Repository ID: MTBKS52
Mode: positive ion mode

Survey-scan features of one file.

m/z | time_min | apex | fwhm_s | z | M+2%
592.584 | 14.17 | 8.7e0 | 5 | - | -
182.963 | 14.18 | 3.5e1 | 4 | - | -
114.017 | 14.18 | 1.3e1 | 5 | - | -
590.569 | 14.19 | 1.2e1 | 7 | - | -
243.886 | 14.20 | 6.4e1 | 6 | - | -
113.962 | 14.23 | 1.5e1 | 6 | - | -
137.963 | 14.24 | 1.2e1 | 6 | - | -
101.074 | 14.25 | 1.4e1 | 4 | - | -
443.335 | 14.25 | 1.2e1 | 8 | - | -
648.658 | 14.25 | 8.1e0 | 3 | - | -
336.316 | 14.26 | 1.0e1 | 3 | - | -
702.549 | 14.26 | 8.1e0 | 6 | - | -
186.981 | 14.27 | 3.2e1 | 5 | - | -
378.352 | 14.27 | 1.1e1 | 4 | - | -
141.976 | 14.27 | 6.2e1 | 10 | - | -
113.014 | 14.27 | 3.9e1 | 11 | - | -
242.887 | 14.27 | 8.1e0 | 4 | - | -
526.425 | 14.28 | 1.5e1 | 5 | - | -
614.475 | 14.28 | 1.1e1 | 4 | - | -
550.536 | 14.28 | 1.1e1 | 8 | - | -
117.962 | 14.29 | 1.3e1 | 6 | - | -
464.411 | 14.29 | 8.7e0 | 4 | - | -
113.521 | 14.30 | 1.3e1 | 3 | - | -
580.592 | 14.30 | 1.3e1 | 4 | - | -
128.950 | 14.30 | 8.1e0 | 4 | - | -
113.016 | 14.31 | 4.3e1 | 8 | - | -
606.584 | 14.31 | 1.1e1 | 4 | - | -
380.343 | 14.31 | 1.1e1 | 5 | - | -
145.957 | 14.32 | 2.9e1 | 6 | - | -
100.960 | 14.32 | 1.2e1 | 7 | - | -
618.600 | 14.32 | 9.1e0 | 5 | - | -
575.406 | 14.33 | 9.0e0 | 4 | - | -
284.916 | 14.34 | 2.5e1 | 3 | - | -
241.883 | 14.34 | 2.2e1 | 4 | - | -
506.460 | 14.34 | 1.2e1 | 4 | - | -
522.490 | 14.34 | 9.1e0 | 4 | - | -
632.602 | 14.35 | 1.3e1 | 4 | - | -
102.131 | 14.35 | 9.1e0 | 4 | - | -
182.967 | 14.36 | 3.9e1 | 8 | - | -
490.432 | 14.37 | 8.1e0 | 5 | - | -
165.983 | 14.38 | 1.4e1 | 5 | - | -
117.958 | 14.38 | 1.1e1 | 3 | - | -
141.954 | 14.38 | 2.2e1 | 10 | - | -
578.564 | 14.38 | 1.3e1 | 5 | - | -
154.964 | 14.38 | 9.1e0 | 9 | - | -
284.911 | 14.39 | 2.3e1 | 3 | - | -
638.656 | 14.39 | 1.3e1 | 3 | - | -
185.985 | 14.39 | 8.1e0 | 6 | - | -
422.378 | 14.42 | 1.6e1 | 11 | - | -
113.962 | 14.42 | 1.5e1 | 9 | - | -
552.544 | 14.42 | 1.3e1 | 5 | - | -
182.963 | 14.43 | 3.5e1 | 11 | - | -
138.973 | 14.43 | 1.5e1 | 3 | - | -
650.637 | 14.43 | 9.3e0 | 5 | - | -
165.988 | 14.43 | 2.1e1 | 9 | - | -
114.017 | 14.43 | 1.1e1 | 6 | - | -
568.574 | 14.43 | 1.1e1 | 3 | - | -
536.516 | 14.43 | 1.1e1 | 3 | - | -
540.198 | 14.44 | 8.1e0 | 6 | - | -
424.346 | 14.44 | 8.1e0 | 7 | - | -
550.541 | 14.45 | 1.5e1 | 6 | - | -
245.881 | 14.46 | 3.5e1 | 7 | - | -
338.347 | 14.46 | 1.9e1 | 5 | - | -
468.446 | 14.46 | 1.7e1 | 5 | - | -
620.602 | 14.46 | 1.3e1 | 4 | - | -
141.982 | 14.47 | 5.2e1 | 11 | - | -
490.443 | 14.47 | 9.1e0 | 3 | - | -
223.990 | 14.48 | 2.1e1 | 4 | - | -
534.493 | 14.48 | 1.2e1 | 4 | - | -
692.695 | 14.48 | 8.1e0 | 6 | - | -
256.919 | 14.49 | 2.5e1 | 5 | - | -
541.177 | 14.49 | 1.1e1 | 4 | - | -
466.261 | 14.49 | 2.6e1 | 3 | - | -
648.649 | 14.49 | 1.5e1 | 4 | - | -
538.529 | 14.49 | 1.3e1 | 8 | - | -
440.420 | 14.49 | 1.2e1 | 5 | - | -
492.458 | 14.50 | 1.8e1 | 4 | - | -
528.423 | 14.50 | 1.3e1 | 4 | - | -
100.957 | 14.50 | 1.2e1 | 3 | - | -
102.129 | 14.50 | 9.1e0 | 3 | - | -
243.888 | 14.51 | 5.8e1 | 3 | - | -
241.887 | 14.51 | 2.3e1 | 5 | - | -
606.604 | 14.51 | 1.7e1 | 4 | - | -
113.015 | 14.52 | 3.8e1 | 17 | - | -
508.479 | 14.52 | 2.0e1 | 7 | - | -
466.421 | 14.52 | 1.6e1 | 3 | - | -
504.442 | 14.52 | 1.2e1 | 3 | - | -
244.886 | 14.52 | 1.1e1 | 4 | - | -
312.259 | 14.52 | 8.2e0 | 6 | - | -
605.593 | 14.53 | 1.0e1 | 3 | - | -
156.991 | 14.53 | 9.1e0 | 9 | - | -
182.962 | 14.54 | 3.4e1 | 9 | - | -
662.647 | 14.54 | 1.0e1 | 5 | - | -
452.413 | 14.54 | 1.9e1 | 5 | - | -
480.462 | 14.54 | 1.9e1 | 8 | - | -
622.615 | 14.54 | 1.5e1 | 4 | - | -
620.595 | 14.54 | 1.4e1 | 3 | - | -
286.903 | 14.54 | 1.3e1 | 6 | - | -
380.340 | 14.54 | 1.1e1 | 7 | - | -
521.484 | 14.54 | 8.1e0 | 11 | - | -
466.269 | 14.56 | 2.8e1 | 3 | - | -
478.439 | 14.56 | 1.5e1 | 4 | - | -
101.010 | 14.56 | 1.4e1 | 4 | - | -
167.987 | 14.56 | 9.1e0 | 5 | - | -
245.877 | 14.57 | 3.4e1 | 6 | - | -
112.518 | 14.57 | 3.0e1 | 9 | - | -
311.257 | 14.58 | 4.5e1 | 25 | - | -
338.343 | 14.58 | 1.2e1 | 3 | - | -
270.099 | 14.59 | 3.7e1 | 7 | - | -
602.569 | 14.59 | 1.5e1 | 5 | - | -
582.590 | 14.59 | 1.2e1 | 6 | - | -
149.025 | 14.59 | 1.0e1 | 5 | - | -
619.597 | 14.59 | 8.8e0 | 7 | - | -
141.977 | 14.60 | 4.3e1 | 5 | - | -
270.093 | 14.60 | 3.4e1 | 8 | - | -
566.563 | 14.60 | 2.6e1 | 9 | - | -
590.568 | 14.60 | 1.5e1 | 5 | - | -
138.981 | 14.60 | 2.4e1 | 3 | - | -
466.426 | 14.61 | 2.1e1 | 5 | - | -
142.990 | 14.61 | 1.5e1 | 3 | - | -
637.634 | 14.62 | 1.1e1 | 4 | - | -
256.265 | 14.63 | 2.5e1 | 7 | - | -
636.637 | 14.63 | 1.3e1 | 6 | - | -
115.963 | 14.64 | 2.8e1 | 8 | - | -
483.270 | 14.64 | 1.9e1 | 4 | - | -
536.523 | 14.64 | 1.7e1 | 10 | - | -
270.096 | 14.66 | 2.9e1 | 6 | - | -
582.580 | 14.66 | 1.8e1 | 8 | - | -
424.359 | 14.66 | 1.2e1 | 6 | - | -
539.528 | 14.66 | 1.0e1 | 7 | - | -
137.965 | 14.66 | 9.1e0 | 3 | - | -
539.199 | 14.67 | 4.6e1 | 6 | - | -
186.983 | 14.67 | 3.0e1 | 5 | - | -
158.962 | 14.67 | 1.5e1 | 9 | - | -
256.915 | 14.67 | 1.3e1 | 3 | - | -
338.332 | 14.67 | 1.1e1 | 5 | - | -
522.496 | 14.68 | 1.7e1 | 4 | - | -
524.521 | 14.68 | 1.5e1 | 8 | - | -
605.562 | 14.68 | 9.1e0 | 4 | - | -
466.264 | 14.69 | 3.9e1 | 11 | - | -
622.616 | 14.69 | 1.5e1 | 3 | - | -
616.558 | 14.69 | 1.3e1 | 4 | 1 | -
141.980 | 14.70 | 5.1e1 | 4 | - | -
547.494 | 14.70 | 1.1e1 | 3 | - | -
497.487 | 14.70 | 8.9e0 | 8 | - | -
539.187 | 14.71 | 4.8e1 | 26 | - | -
182.966 | 14.71 | 3.8e1 | 4 | - | -
576.541 | 14.71 | 2.0e1 | 5 | - | -
391.820 | 14.71 | 8.1e0 | 4 | - | -
140.994 | 14.71 | 5.3e1 | 37 | - | -
504.443 | 14.71 | 1.7e1 | 9 | - | -
117.959 | 14.71 | 1.7e1 | 6 | - | -
380.329 | 14.71 | 1.4e1 | 5 | - | -
609.603 | 14.71 | 1.2e1 | 7 | - | -
602.555 | 14.71 | 1.0e1 | 3 | - | -
550.540 | 14.72 | 2.3e1 | 5 | - | -
532.482 | 14.72 | 1.5e1 | 14 | - | -
534.496 | 14.73 | 2.6e1 | 10 | - | -
496.476 | 14.73 | 2.2e1 | 3 | - | -
658.621 | 14.73 | 1.6e1 | 4 | - | -
581.586 | 14.73 | 1.0e1 | 4 | - | -
536.512 | 14.74 | 1.9e1 | 5 | - | -
636.644 | 14.74 | 1.8e1 | 5 | - | -
480.450 | 14.74 | 1.6e1 | 6 | - | -
101.071 | 14.75 | 3.3e1 | 30 | - | -
518.461 | 14.76 | 2.1e1 | 9 | - | -
538.518 | 14.76 | 1.9e1 | 6 | - | -
519.481 | 14.76 | 1.2e1 | 3 | - | -
245.882 | 14.76 | 3.8e1 | 16 | - | -
606.594 | 14.76 | 2.4e1 | 6 | - | -
604.578 | 14.76 | 1.8e1 | 7 | - | -
664.656 | 14.76 | 1.4e1 | 3 | - | -
597.624 | 14.76 | 1.2e1 | 5 | - | -
578.557 | 14.77 | 2.7e1 | 12 | - | -
594.595 | 14.77 | 1.8e1 | 5 | - | -
138.972 | 14.77 | 1.5e1 | 9 | - | -
638.649 | 14.77 | 1.4e1 | 4 | - | -
596.617 | 14.77 | 1.3e1 | 7 | - | -
182.193 | 14.77 | 1.2e1 | 5 | - | -
125.973 | 14.77 | 8.1e0 | 3 | - | -
466.436 | 14.78 | 1.7e1 | 3 | - | -
644.602 | 14.78 | 1.4e1 | 4 | - | -
101.007 | 14.78 | 1.3e1 | 9 | - | -
541.181 | 14.79 | 2.7e1 | 4 | - | -
566.555 | 14.79 | 2.5e1 | 14 | - | -
470.471 | 14.79 | 1.5e1 | 7 | - | -
454.437 | 14.79 | 1.2e1 | 6 | - | -
620.600 | 14.80 | 2.6e1 | 7 | - | -
608.607 | 14.80 | 2.6e1 | 14 | - | -
592.571 | 14.80 | 2.2e1 | 9 | - | -
610.615 | 14.80 | 1.9e1 | 3 | - | -
144.988 | 14.81 | 2.0e1 | 4 | - | -
141.957 | 14.81 | 1.7e1 | 3 | - | -
544.479 | 14.81 | 1.7e1 | 6 | - | -
490.427 | 14.81 | 1.3e1 | 7 | - | -
605.577 | 14.81 | 1.1e1 | 2 | - | -
438.385 | 14.81 | 1.1e1 | 7 | - | -
140.992 | 14.81 | 5.8e1 | 6 | - | -
145.956 | 14.81 | 3.1e1 | 9 | - | -
618.588 | 14.81 | 2.4e1 | 11 | - | -
606.582 | 14.81 | 2.2e1 | 4 | - | -
607.597 | 14.81 | 1.8e1 | 4 | - | -
650.656 | 14.81 | 1.5e1 | 5 | - | -
556.462 | 14.81 | 1.4e1 | 6 | - | -
532.484 | 14.82 | 2.2e1 | 7 | - | -
186.981 | 14.83 | 3.5e1 | 7 | - | -
270.093 | 14.83 | 3.0e1 | 4 | - | -
564.545 | 14.83 | 2.9e1 | 11 | - | -
562.531 | 14.83 | 2.5e1 | 7 | - | -
504.448 | 14.83 | 2.0e1 | 5 | - | -
554.565 | 14.84 | 2.3e1 | 4 | - | -
482.456 | 14.84 | 2.2e1 | 5 | - | -
581.565 | 14.84 | 1.2e1 | 9 | - | -
154.968 | 14.84 | 8.1e0 | 5 | - | -
539.195 | 14.85 | 4.2e1 | 4 | - | -
467.277 | 14.85 | 1.7e1 | 4 | - | -
246.879 | 14.85 | 1.0e1 | 5 | - | -
113.959 | 14.85 | 9.5e0 | 4 | - | -
101.012 | 14.86 | 1.7e1 | 4 | - | -
588.534 | 14.86 | 1.7e1 | 4 | - | -
571.475 | 14.87 | 1.8e1 | 5 | - | -
687.135 | 14.87 | 8.1e0 | 3 | - | -
141.981 | 14.87 | 5.7e1 | 6 | - | -
282.281 | 14.87 | 3.5e1 | 3 | - | -
546.491 | 14.87 | 2.6e1 | 3 | - | -
498.499 | 14.87 | 1.9e1 | 6 | - | -
574.535 | 14.87 | 1.8e1 | 5 | - | -
616.582 | 14.87 | 1.7e1 | 8 | - | -
663.648 | 14.87 | 1.5e1 | 5 | - | -
521.475 | 14.87 | 1.3e1 | 4 | - | -
559.498 | 14.87 | 8.1e0 | 4 | - | -
101.008 | 14.88 | 2.0e1 | 5 | - | -
560.516 | 14.88 | 1.9e1 | 13 | - | -
101.507 | 14.88 | 1.8e1 | 8 | - | -
156.993 | 14.88 | 1.8e1 | 3 | - | -
558.480 | 14.88 | 1.7e1 | 5 | - | -
632.609 | 14.89 | 2.6e1 | 11 | - | -
509.489 | 14.89 | 1.3e1 | 8 | - | -
137.965 | 14.89 | 1.1e1 | 3 | - | -
685.097 | 14.90 | 1.3e1 | 2 | - | -
241.887 | 14.91 | 3.1e1 | 16 | - | -
622.626 | 14.91 | 2.4e1 | 4 | - | -
700.655 | 14.91 | 2.0e1 | 6 | - | -
256.912 | 14.91 | 2.0e1 | 9 | - | -
449.257 | 14.91 | 1.4e1 | 6 | - | -
101.968 | 14.91 | 1.4e1 | 4 | - | -
185.991 | 14.91 | 1.1e1 | 3 | - | -
927.225 | 14.91 | 8.5e0 | 5 | - | -
580.575 | 14.92 | 2.9e1 | 7 | - | -
496.477 | 14.92 | 2.2e1 | 5 | - | -
114.016 | 14.92 | 1.8e1 | 7 | - | -
505.246 | 14.92 | 5.7e1 | 17 | - | -
508.480 | 14.92 | 3.1e1 | 3 | - | -
607.586 | 14.92 | 2.2e1 | 7 | - | -
495.447 | 14.92 | 1.3e1 | 3 | - | -
540.193 | 14.92 | 1.1e1 | 5 | - | -
466.266 | 14.93 | 2.7e1 | 5 | - | -
648.637 | 14.93 | 2.3e1 | 4 | - | -
619.588 | 14.93 | 2.3e1 | 6 | - | -
678.708 | 14.93 | 1.6e1 | 6 | - | -
113.966 | 14.93 | 1.0e1 | 5 | - | -
284.912 | 14.94 | 4.9e1 | 19 | - | -
554.554 | 14.94 | 3.1e1 | 11 | - | -
270.094 | 14.94 | 3.0e1 | 11 | - | -
480.444 | 14.94 | 2.4e1 | 6 | - | -
485.287 | 14.94 | 1.2e1 | 3 | - | -
625.649 | 14.94 | 8.1e0 | 5 | - | -
314.278 | 14.94 | 8.1e0 | 9 | - | -
466.255 | 14.95 | 2.6e1 | 8 | - | -
302.978 | 14.95 | 1.6e1 | 4 | - | -
497.489 | 14.95 | 1.3e1 | 4 | - | -
530.480 | 14.95 | 1.2e1 | 8 | - | -
103.955 | 14.95 | 9.1e0 | 6 | - | -
311.260 | 14.96 | 2.8e1 | 6 | - | -
576.546 | 14.96 | 2.6e1 | 9 | - | -
634.622 | 14.96 | 2.6e1 | 4 | - | -
560.507 | 14.96 | 2.5e1 | 3 | - | -
256.915 | 14.96 | 2.3e1 | 4 | - | -
586.511 | 14.96 | 1.8e1 | 6 | - | -
688.667 | 14.96 | 1.5e1 | 3 | - | -
662.658 | 14.97 | 2.6e1 | 2 | - | -
539.526 | 14.97 | 1.6e1 | 7 | - | -
539.190 | 14.98 | 5.1e1 | 6 | - | -
544.472 | 14.98 | 1.4e1 | 3 | - | -
147.945 | 14.98 | 1.2e1 | 3 | - | -
550.532 | 14.98 | 2.7e1 | 7 | - | -
588.546 | 14.98 | 2.2e1 | 5 | - | -
507.466 | 14.98 | 1.6e1 | 11 | - | -
449.267 | 14.98 | 1.3e1 | 7 | - | -
178.993 | 14.98 | 1.0e1 | 12 | - | -
466.417 | 14.99 | 1.9e1 | 4 | - | -
579.559 | 14.99 | 1.8e1 | 4 | - | -
586.526 | 14.99 | 1.8e1 | 7 | - | -
483.253 | 14.99 | 1.4e1 | 5 | - | -
631.606 | 14.99 | 1.1e1 | 3 | - | -
594.590 | 15.00 | 3.6e1 | 16 | - | -
522.498 | 15.00 | 3.4e1 | 12 | - | -
664.670 | 15.00 | 2.4e1 | 5 | - | -
114.013 | 15.00 | 2.4e1 | 9 | - | -
380.333 | 15.00 | 1.7e1 | 9 | - | -
543.182 | 15.00 | 1.6e1 | 3 | - | -
137.964 | 15.00 | 1.5e1 | 4 | - | -
496.477 | 15.01 | 3.6e1 | 2 | - | -
592.574 | 15.01 | 3.3e1 | 9 | - | -
498.492 | 15.01 | 3.0e1 | 7 | - | -
580.570 | 15.01 | 2.9e1 | 3 | - | -
618.595 | 15.01 | 2.8e1 | 6 | 1 | -
575.535 | 15.01 | 2.1e1 | 7 | - | -
676.659 | 15.01 | 2.1e1 | 10 | - | -
672.615 | 15.01 | 2.0e1 | 4 | - | -
642.602 | 15.01 | 1.7e1 | 9 | - | -
245.881 | 15.02 | 5.7e1 | 16 | - | -
548.514 | 15.02 | 3.0e1 | 19 | - | -
448.246 | 15.02 | 2.3e1 | 5 | - | -
478.444 | 15.02 | 1.2e1 | 6 | - | -
698.661 | 15.02 | 1.1e1 | 6 | - | -
573.509 | 15.02 | 1.0e1 | 4 | - | -
552.546 | 15.03 | 3.8e1 | 10 | - | -
590.564 | 15.03 | 3.5e1 | 14 | - | -
602.554 | 15.03 | 2.2e1 | 3 | - | -
558.514 | 15.03 | 1.7e1 | 6 | - | -
527.528 | 15.03 | 1.4e1 | 5 | - | -
271.090 | 15.03 | 9.8e0 | 7 | - | -
186.979 | 15.03 | 5.5e1 | 10 | - | -
144.979 | 15.03 | 4.2e1 | 9 | - | -
550.521 | 15.03 | 3.9e1 | 7 | - | -
616.577 | 15.03 | 2.2e1 | 4 | - | -
102.504 | 15.03 | 9.1e0 | 4 | - | -
338.341 | 15.04 | 2.4e1 | 2 | - | -
549.524 | 15.04 | 1.8e1 | 5 | - | -
167.990 | 15.04 | 1.7e1 | 4 | - | -
500.506 | 15.04 | 1.6e1 | 5 | - | -
101.964 | 15.04 | 1.6e1 | 8 | - | -
533.489 | 15.04 | 1.4e1 | 6 | - | -
246.878 | 15.04 | 1.2e1 | 6 | - | -
182.964 | 15.05 | 5.5e1 | 6 | - | -
622.604 | 15.05 | 2.5e1 | 3 | - | -
467.283 | 15.05 | 2.4e1 | 3 | - | -
660.647 | 15.05 | 2.2e1 | 6 | - | -
100.955 | 15.05 | 2.0e1 | 7 | - | -
313.907 | 15.05 | 1.9e1 | 5 | - | -
544.480 | 15.05 | 1.7e1 | 5 | - | -
111.121 | 15.05 | 1.0e1 | 5 | - | -
207.012 | 15.05 | 9.1e0 | 5 | - | -
145.957 | 15.06 | 5.1e1 | 8 | - | -
101.071 | 15.06 | 5.0e1 | 11 | - | -
313.275 | 15.06 | 4.1e1 | 4 | - | -
606.592 | 15.06 | 3.6e1 | 7 | - | -
496.487 | 15.06 | 3.5e1 | 6 | 1 | -
582.585 | 15.06 | 3.0e1 | 7 | - | -
560.515 | 15.06 | 3.0e1 | 7 | 1 | -
494.807 | 15.06 | 1.8e1 | 4 | - | -
631.588 | 15.06 | 1.7e1 | 5 | - | -
103.959 | 15.06 | 1.5e1 | 7 | - | -
648.628 | 15.07 | 2.8e1 | 8 | - | -
541.549 | 15.07 | 2.4e1 | 7 | - | -
523.495 | 15.07 | 2.0e1 | 5 | - | -
626.643 | 15.07 | 1.9e1 | 5 | - | -
686.657 | 15.07 | 1.5e1 | 4 | - | -
675.661 | 15.07 | 1.5e1 | 10 | - | -
490.429 | 15.07 | 1.4e1 | 3 | - | -
715.182 | 15.07 | 1.3e1 | 4 | - | -
519.470 | 15.07 | 1.3e1 | 4 | - | -
620.600 | 15.08 | 4.4e1 | 7 | - | -
539.184 | 15.08 | 4.1e1 | 5 | - | -
142.990 | 15.08 | 3.8e1 | 16 | - | -
596.595 | 15.08 | 3.3e1 | 5 | - | -
110.017 | 15.08 | 2.3e1 | 3 | - | -
109.518 | 15.08 | 8.1e0 | 6 | - | -
592.584 | 15.09 | 3.2e1 | 3 | - | -
579.568 | 15.09 | 1.9e1 | 6 | - | -
704.711 | 15.09 | 1.8e1 | 7 | - | -
682.630 | 15.09 | 1.4e1 | 7 | - | -
125.970 | 15.09 | 1.3e1 | 4 | - | -
679.702 | 15.09 | 1.2e1 | 4 | - | -
186.983 | 15.09 | 5.7e1 | 8 | - | -
558.503 | 15.09 | 2.7e1 | 5 | - | -
485.485 | 15.09 | 1.3e1 | 5 | - | -
101.508 | 15.10 | 5.5e1 | 28 | - | -
541.195 | 15.10 | 3.6e1 | 14 | - | -
526.530 | 15.10 | 3.0e1 | 11 | - | -
650.641 | 15.10 | 2.6e1 | 3 | - | -
624.639 | 15.10 | 2.6e1 | 7 | - | -
484.496 | 15.10 | 1.8e1 | 5 | - | -
156.983 | 15.10 | 1.7e1 | 3 | - | -
544.491 | 15.10 | 1.5e1 | 4 | - | -
521.501 | 15.10 | 1.3e1 | 4 | - | -
697.654 | 15.10 | 9.5e0 | 6 | - | -
566.564 | 15.11 | 3.9e1 | 7 | - | -
678.646 | 15.11 | 2.5e1 | 4 | - | -
609.596 | 15.11 | 2.1e1 | 5 | - | -
658.618 | 15.11 | 1.9e1 | 6 | - | -
637.643 | 15.11 | 1.8e1 | 6 | - | -
647.636 | 15.11 | 1.6e1 | 6 | - | -
183.962 | 15.11 | 1.5e1 | 7 | - | -
274.894 | 15.11 | 1.3e1 | 5 | - | -
111.899 | 15.11 | 9.1e0 | 4 | - | -
522.497 | 15.12 | 5.0e1 | 8 | - | -
622.615 | 15.12 | 3.4e1 | 3 | - | -
616.568 | 15.12 | 2.5e1 | 7 | - | -
